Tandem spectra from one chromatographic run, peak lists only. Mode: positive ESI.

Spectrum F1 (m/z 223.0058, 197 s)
84.9598	14
92.9571	4
115.1196	5
149.0231	100
177.0539	26
180.9838	20
198.9948	7
206.0994	5

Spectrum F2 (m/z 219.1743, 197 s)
61.0113	23
79.0215	11
133.9590	9
134.9559	51
150.9507	63
152.9668	48
159.0064	100
168.9609	32
178.9454	27
192.9620	11
196.9562	60
200.9984	7
203.1412	5
219.1735	19

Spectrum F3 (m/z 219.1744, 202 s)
61.0113	18
79.0215	12
90.9483	7
133.9590	8
134.9558	56
150.9508	68
152.9665	58
159.0063	100
168.9613	41
178.9454	43
192.9616	9
196.9563	80
200.9988	10
219.1737	35

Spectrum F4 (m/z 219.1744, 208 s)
61.0111	28
79.0214	12
84.9599	6
133.9589	11
134.9559	61
150.9509	82
152.9662	55
159.0063	100
168.9615	34
178.9458	33
192.9616	17
196.9561	70
200.9991	11
219.1742	28

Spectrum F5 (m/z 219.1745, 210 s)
61.0113	19
79.0218	5
134.9559	48
150.9506	61
152.9665	41
159.0064	100
168.9610	26
178.9451	27
192.9607	7
195.9611	5
196.9560	50
200.9989	11
215.8938	5
219.1741	25

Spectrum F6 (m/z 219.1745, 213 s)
61.0112	21
79.0215	16
133.9593	11
134.9557	59
150.9508	97
152.9664	60
159.0063	100
168.9616	48
178.9454	34
192.9613	9
195.9595	10
196.9560	69
200.9989	7
219.1734	31

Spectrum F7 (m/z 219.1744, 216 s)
61.0112	22
79.0216	15
95.0495	5
134.9560	52
150.9508	90
152.9663	62
159.0064	100
168.9616	44
178.9455	50
192.9612	10
195.9601	7
196.9560	64
200.9987	11
219.1740	26

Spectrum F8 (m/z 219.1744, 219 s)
61.0113	22
72.9377	6
79.0216	9
90.9479	8
133.9590	8
134.9559	57
150.9509	79
152.9666	52
159.0063	100
168.9615	44
178.9459	37
192.9615	13
196.9564	71
219.1743	23

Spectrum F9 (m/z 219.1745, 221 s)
61.0112	22
79.0218	10
118.0740	6
133.9596	11
134.9559	60
150.9509	61
152.9663	49
159.0064	100
168.9616	29
178.9454	29
192.9616	9
196.9562	62
200.9996	6
219.1743	29

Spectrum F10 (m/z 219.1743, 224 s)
61.0113	28
69.9253	5
79.0216	12
133.9587	8
134.9558	65
150.9508	95
152.9666	66
159.0064	100
168.9610	41
178.9454	46
192.9616	17
195.9587	9
196.9559	93
219.1746	24

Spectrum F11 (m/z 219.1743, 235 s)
61.0112	25
79.0218	8
125.0615	5
133.9587	10
134.9558	46
150.9509	65
152.9667	50
159.0064	100
168.9615	35
178.9459	32
192.9620	14
196.9562	73
200.9992	7
219.1733	35

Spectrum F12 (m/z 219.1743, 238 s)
61.0113	17
79.0217	11
92.0048	9
133.9594	9
134.9559	70
150.9509	93
152.9663	66
159.0065	100
168.9613	51
178.9457	44
192.9621	11
196.9563	88
200.9984	8
219.1738	28

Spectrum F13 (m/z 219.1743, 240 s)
61.0112	22
79.0218	8
92.0113	9
133.9587	13
134.9560	54
150.9508	71
152.9664	66
159.0063	100
168.9613	43
178.9460	41
192.9616	13
195.9596	7
196.9562	78
219.1734	31

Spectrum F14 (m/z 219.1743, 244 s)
61.0112	17
79.0216	10
133.9590	15
134.9560	59
150.9506	70
152.9666	48
159.0063	100
168.9610	43
178.9455	32
190.8937	6
192.9616	15
196.9563	59
200.9988	12
219.1742	33

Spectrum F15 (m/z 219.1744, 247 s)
61.0113	18
79.0216	8
133.9592	12
134.9561	56
150.9509	72
152.9664	58
159.0063	100
168.9613	45
178.9456	47
192.9616	9
195.9590	8
196.9561	72
200.9982	9
219.1742	23

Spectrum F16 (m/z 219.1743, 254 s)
61.0113	22
79.0218	17
133.9590	16
134.9561	64
150.9510	95
152.9664	60
159.0064	100
168.9612	49
178.9458	38
187.9720	7
192.9617	8
196.9564	71
200.9994	9
219.1735	35

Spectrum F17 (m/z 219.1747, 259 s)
61.0112	25
79.0217	10
133.9589	16
134.9558	58
150.9507	89
152.9665	50
159.0063	100
168.9619	46
178.9452	42
192.9612	12
195.9600	10
196.9564	76
200.9988	14
219.1735	49

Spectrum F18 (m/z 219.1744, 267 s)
61.0113	25
79.0216	13
133.9590	24
134.9557	65
150.9508	84
152.9668	58
159.0066	100
168.9615	46
177.1017	9
178.9456	46
192.9611	13
196.9564	64
200.9998	10
219.1740	39

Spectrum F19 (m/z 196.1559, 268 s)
72.9376	16
90.9480	21
116.0051	100
119.9503	13
125.0102	35
125.9641	18
131.9509	14
143.9743	19
146.0066	57
149.9611	42
151.9588	27
163.0391	14
164.0420	77
172.9773	22

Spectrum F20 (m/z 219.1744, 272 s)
61.0112	19
79.0217	9
119.0850	7
133.9593	12
134.9558	52
150.9509	86
152.9667	61
159.0064	92
168.9614	57
178.9461	46
192.9620	13
195.9595	12
196.9561	100
219.1739	29

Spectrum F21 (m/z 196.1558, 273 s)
79.0214	15
106.9998	14
116.0049	100
125.0105	22
126.9718	17
131.9509	15
136.9355	15
146.0067	29
149.9612	31
151.9587	18
164.0419	88
167.9716	13
172.9773	32
190.9877	13

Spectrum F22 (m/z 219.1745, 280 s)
61.0114	17
69.9829	7
79.0215	8
133.9591	21
134.9559	63
150.9509	89
152.9665	61
159.0065	84
168.9611	47
178.9460	55
192.9616	11
195.9589	11
196.9562	100
219.1741	43

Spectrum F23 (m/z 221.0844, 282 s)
73.0473	30
79.0215	12
91.0576	100
120.0747	4
150.9510	8
152.9511	18
154.9670	9
161.0019	8
161.0957	9
165.0905	5
170.9619	11
182.1645	5
185.1987	5
221.0851	8

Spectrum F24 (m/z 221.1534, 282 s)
61.0112	9
73.0473	39
79.0215	11
91.0576	100
122.9407	14
151.9510	7
152.9514	52
154.9666	20
161.0017	11
161.0967	7
170.9615	35
197.9574	9
198.9568	20
221.1528	8

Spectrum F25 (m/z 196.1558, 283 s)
61.0112	15
79.0216	12
83.9303	12
90.9479	19
116.0050	90
119.9505	15
125.0102	29
131.9508	23
140.9509	14
146.0069	39
149.9617	37
151.9589	27
164.0423	100
172.9772	28

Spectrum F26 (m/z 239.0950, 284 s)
50.1848	5
73.0474	14
91.0576	23
96.3098	7
101.2164	8
107.7620	7
239.0945	100

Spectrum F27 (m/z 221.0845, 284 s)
73.0474	33
79.0216	15
79.9884	7
91.0577	100
109.0654	6
151.1732	8
152.9522	31
161.0021	13
169.9647	8
170.9616	24
197.9568	15
198.9558	15
221.0851	16

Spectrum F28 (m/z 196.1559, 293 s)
83.9304	13
90.9480	15
112.0867	15
116.0051	100
125.0105	16
125.9641	18
126.9716	21
131.9511	17
144.9824	12
146.0071	34
149.9612	29
151.9590	21
164.0422	94
172.9775	22

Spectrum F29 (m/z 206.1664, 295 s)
79.0216	15
84.9600	26
92.0112	14
101.9964	6
182.9802	15
191.1428	100
206.1665	11

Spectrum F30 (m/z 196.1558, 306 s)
85.9456	12
90.9480	13
112.0868	34
116.0053	56
125.9640	23
138.1024	16
143.9746	14
146.0071	29
149.9614	25
153.1141	13
164.0421	100
172.9774	18
190.9878	16
196.1555	15

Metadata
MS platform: LTQ Orbitrap
Preparation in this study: Pure compounds analysed on an LTQ Orbitrap in positive ionisation mode.
Study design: A library of pure natural compounds isolated from plants by a company, run as standards for MS/MS spectral reference. No biological comparison is designed.
Material: pure plant-derived natural compound
Run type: standard
Method: LTQ Orbitrap, positive mode
Data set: MSMS-Chooser-[PF021361-STds]
